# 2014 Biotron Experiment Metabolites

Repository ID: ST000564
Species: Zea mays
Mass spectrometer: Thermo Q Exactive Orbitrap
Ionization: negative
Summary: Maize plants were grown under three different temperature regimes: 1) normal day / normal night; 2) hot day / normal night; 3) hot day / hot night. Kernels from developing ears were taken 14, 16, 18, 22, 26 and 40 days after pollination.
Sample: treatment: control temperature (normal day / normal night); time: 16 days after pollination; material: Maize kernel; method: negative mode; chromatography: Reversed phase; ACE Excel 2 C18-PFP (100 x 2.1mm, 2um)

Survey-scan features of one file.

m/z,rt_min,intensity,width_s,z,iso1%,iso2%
111.009,1.79,1.4e5,1,-,-,-
146.961,1.79,1.3e5,32,-,-,-
178.977,1.79,1.0e5,30,-,-,-
248.918,1.79,6.4e4,26,-,-,-
264.010,1.79,6.1e4,5,-,-,-
180.899,1.79,5.6e4,24,-,-,-
544.000,1.79,4.7e4,9,-,-,-
436.051,1.80,2.3e5,10,1,14,-
458.032,1.80,1.5e5,10,1,17,-
126.979,1.80,8.4e4,29,-,-,-
84.990,1.80,7.9e4,29,-,-,-
445.980,1.80,6.7e4,9,-,-,-
152.958,1.80,6.5e4,33,-,-,-
228.960,1.80,6.1e4,38,-,-,-
178.958,1.80,5.9e4,26,-,-,-
262.935,1.80,5.5e4,26,-,-,-
172.940,1.80,4.7e4,22,-,-,-
260.873,1.80,3.9e4,23,-,-,-
196.022,1.80,2.9e5,6,1,9,-
415.047,1.80,1.5e5,12,-,-,-
476.013,1.80,1.1e5,9,-,-,-
129.039,1.80,1.0e5,15,-,-,-
693.119,1.80,8.8e4,8,-,-,-
246.945,1.80,7.8e4,20,-,-,-
196.921,1.80,7.5e4,31,-,-,-
404.014,1.80,7.1e4,10,-,-,-
208.947,1.80,5.1e4,12,-,-,-
201.969,1.80,4.5e4,28,-,-,-
159.030,1.81,3.3e5,10,1,8,-
312.942,1.81,1.0e5,34,-,-,-
197.940,1.81,9.1e4,29,-,-,-
128.980,1.81,4.1e4,25,-,-,-
224.963,1.83,6.8e4,28,-,-,-
88.978,1.83,3.8e4,19,-,-,-
177.040,1.83,4.6e5,13,1,5,-
582.047,1.85,1.3e5,4,1,19,-
271.941,1.85,5.6e4,14,-,-,-
85.028,1.86,6.0e4,2,-,-,-
560.064,1.86,4.0e5,7,1,21,-
127.003,1.86,5.2e4,2,-,-,-
752.091,1.86,5.1e4,5,-,-,-
520.084,1.87,1.4e5,8,-,-,-
774.072,1.87,6.9e4,8,-,-,-
103.040,1.88,4.2e4,11,-,-,-
228.080,1.88,3.9e4,3,-,-,-
190.744,1.89,1.1e5,6,-,-,-
216.019,1.89,8.3e4,18,-,-,-
663.000,1.89,5.3e4,2,-,-,-
190.965,1.89,1.3e5,3,-,-,-
515.056,1.89,1.1e5,13,-,-,-
408.956,1.89,5.8e4,8,-,-,-
246.017,1.89,4.8e4,5,-,-,-
542.067,1.90,5.6e4,7,-,-,-
296.963,1.90,5.3e4,8,-,-,-
450.967,1.90,3.9e4,3,-,-,-
734.092,1.90,3.9e4,3,-,-,-
191.048,1.90,3.4e5,3,-,-,-
368.962,1.90,5.3e4,13,-,-,-
537.036,1.90,5.3e4,7,-,-,-
250.951,1.90,4.8e4,4,-,-,-
199.936,1.90,4.2e4,3,-,-,-
130.051,1.91,7.0e4,3,-,-,-
833.046,1.91,5.1e4,3,-,-,-
464.956,1.91,4.0e4,2,-,-,-
555.116,1.91,5.5e4,3,-,-,-
235.987,1.91,5.5e4,13,-,-,-
510.962,1.91,5.0e4,9,-,-,-
503.005,1.91,4.7e4,2,-,-,-
90.992,1.92,7.0e4,39,-,-,-
203.019,1.92,4.6e4,5,-,-,-
230.982,1.92,4.2e4,7,-,-,-
100.004,1.93,1.5e5,101,-,-,-
342.044,1.93,1.2e5,9,-,-,-
326.946,1.93,8.9e4,16,-,-,-
642.022,1.93,4.3e4,3,-,-,-
310.969,1.94,2.9e5,17,-,-,-
288.120,1.95,5.7e4,6,-,-,-
505.989,1.95,1.5e5,81,-,-,-
193.035,1.95,4.4e4,5,-,-,-
390.944,1.96,4.3e4,5,-,-,-
244.938,1.96,4.2e4,13,-,-,-
167.021,1.96,3.8e5,13,1,9,-
99.008,1.96,1.2e5,4,-,-,-
154.999,1.96,6.3e4,3,-,-,-
443.978,1.96,5.5e4,4,-,-,-
252.947,1.97,3.2e5,19,-,-,-
289.936,1.97,8.5e4,20,-,-,-
261.011,1.97,5.5e4,7,-,-,-
538.987,1.97,4.3e4,11,-,-,-
190.964,1.97,1.4e5,14,-,-,-
191.077,1.97,1.2e5,9,-,-,-
127.004,1.97,6.6e4,4,-,-,-
85.028,1.98,1.1e5,8,-,-,-
424.967,1.98,4.7e4,5,-,-,-
366.940,1.98,4.7e4,4,-,-,-
311.973,1.98,4.4e4,2,-,-,-
110.025,1.98,4.9e4,4,-,-,-
170.961,1.98,4.8e4,5,-,-,-
190.948,1.99,2.6e5,8,-,-,-
130.999,1.99,8.1e4,14,-,-,-
381.030,1.99,5.3e4,3,-,-,-
621.041,1.99,4.6e4,4,-,-,-
288.987,1.99,1.7e5,15,-,-,-
300.948,1.99,1.4e5,17,-,-,-
154.999,1.99,7.8e4,7,-,-,-
468.951,1.99,4.9e4,6,-,-,-
408.036,1.99,4.3e4,4,-,-,-
78.958,1.99,3.8e4,3,-,-,-
426.963,2.00,3.4e5,14,-,-,-
407.004,2.00,7.1e4,6,-,-,-
672.955,2.00,4.2e4,5,-,-,-
218.015,2.00,2.4e5,13,-,-,-
428.985,2.00,1.6e5,14,-,-,-
191.294,2.00,1.6e5,9,-,-,-
130.051,2.00,9.4e4,13,-,-,-
576.060,2.00,7.7e4,9,-,-,-
827.026,2.00,3.8e4,6,-,-,-
254.990,2.01,3.3e5,16,-,-,-
421.997,2.01,7.2e4,9,-,-,-
656.985,2.01,6.6e4,13,-,-,-
470.927,2.01,4.5e4,3,-,-,-
359.047,2.02,7.1e4,7,-,-,-
427.965,2.02,6.7e4,12,-,-,-
296.989,2.02,5.7e4,9,-,-,-
271.941,2.02,5.6e4,4,-,-,-
232.988,2.02,5.4e4,14,-,-,-
849.011,2.02,3.8e4,5,-,-,-
129.019,2.02,4.7e5,17,-,-,-
613.019,2.02,2.3e5,11,-,-,-
436.967,2.02,2.2e5,13,1,19,-
448.944,2.02,1.8e5,14,1,22,-
239.018,2.02,6.3e4,6,-,-,-
617.004,2.02,4.0e4,7,-,-,-
650.973,2.03,6.9e4,7,-,-,-
833.045,2.03,5.7e4,6,-,-,-
298.952,2.03,5.1e4,10,-,-,-
420.993,2.03,3.9e5,14,-,-,-
442.974,2.03,2.5e5,15,-,-,-
641.018,2.03,2.1e5,13,-,-,-
85.029,2.03,1.1e5,5,-,-,-
517.004,2.03,1.1e5,14,-,-,-
368.935,2.03,5.1e4,3,-,-,-
449.995,2.03,4.4e4,8,-,-,-
190.748,2.03,4.0e4,9,-,-,-
458.948,2.04,1.4e5,15,-,-,-
318.962,2.04,9.2e4,17,-,-,-
414.974,2.04,8.5e4,20,-,-,-
614.024,2.04,6.6e4,4,-,-,-
127.004,2.04,5.3e4,4,-,-,-
855.028,2.04,4.3e4,6,-,-,-
662.955,2.04,4.3e4,3,-,-,-
510.988,2.04,4.1e4,4,-,-,-
75.008,2.04,1.8e5,4,-,-,-
214.005,2.04,1.2e5,17,-,-,-
324.931,2.04,8.3e4,8,-,-,-
662.999,2.04,6.4e4,9,-,-,-
468.128,2.04,4.1e4,2,-,-,-
425.967,2.04,4.0e4,6,-,-,-
85.004,2.04,4.0e4,2,-,-,-
260.010,2.05,2.0e5,19,-,-,-
294.993,2.05,1.3e5,17,-,-,-
524.988,2.05,1.0e5,14,-,-,-
320.934,2.05,8.6e4,20,-,-,-
276.988,2.05,5.6e4,7,-,-,-
470.974,2.05,5.3e4,12,-,-,-
628.993,2.05,5.0e4,4,-,-,-
217.016,2.05,3.1e5,18,-,-,-
248.978,2.05,2.2e5,21,-,-,-
635.003,2.05,1.3e5,13,-,-,-
554.077,2.05,9.3e4,12,-,-,-
435.958,2.05,6.4e4,6,-,-,-
480.929,2.05,5.0e4,7,-,-,-
621.013,2.05,4.4e4,2,-,-,-
226.065,2.05,4.1e4,4,-,-,-
85.029,2.06,1.0e5,3,-,-,-
250.975,2.06,6.9e4,17,-,-,-
388.921,2.06,4.0e4,2,-,-,-
285.942,2.06,3.9e4,2,-,-,-
290.944,2.07,3.3e5,18,-,-,-
275.975,2.07,6.2e4,20,-,-,-
162.049,2.07,4.8e4,3,-,-,-
96.960,2.08,3.1e5,5,-,-,-
310.978,2.08,2.4e5,23,-,-,-
334.934,2.08,7.9e4,11,-,-,-
141.031,2.08,4.1e4,4,-,-,-
302.971,2.08,4.9e4,7,-,-,-
169.011,2.08,4.5e4,6,-,-,-
448.992,2.09,2.9e5,17,-,-,-
364.941,2.09,1.2e5,27,-,-,-
380.914,2.09,6.3e4,8,-,-,-
312.926,2.09,1.7e5,24,-,-,-
296.954,2.09,1.1e5,22,-,-,-
348.977,2.10,3.0e5,27,1,12,-
324.978,2.10,1.9e5,25,-,-,-
158.993,2.10,1.8e5,9,-,-,-
370.957,2.10,9.0e4,14,-,-,-
281.992,2.11,1.2e5,23,-,-,-
332.950,2.11,5.5e4,6,-,-,-
375.017,2.11,8.5e4,8,-,-,-
342.959,2.12,2.3e5,26,-,-,-
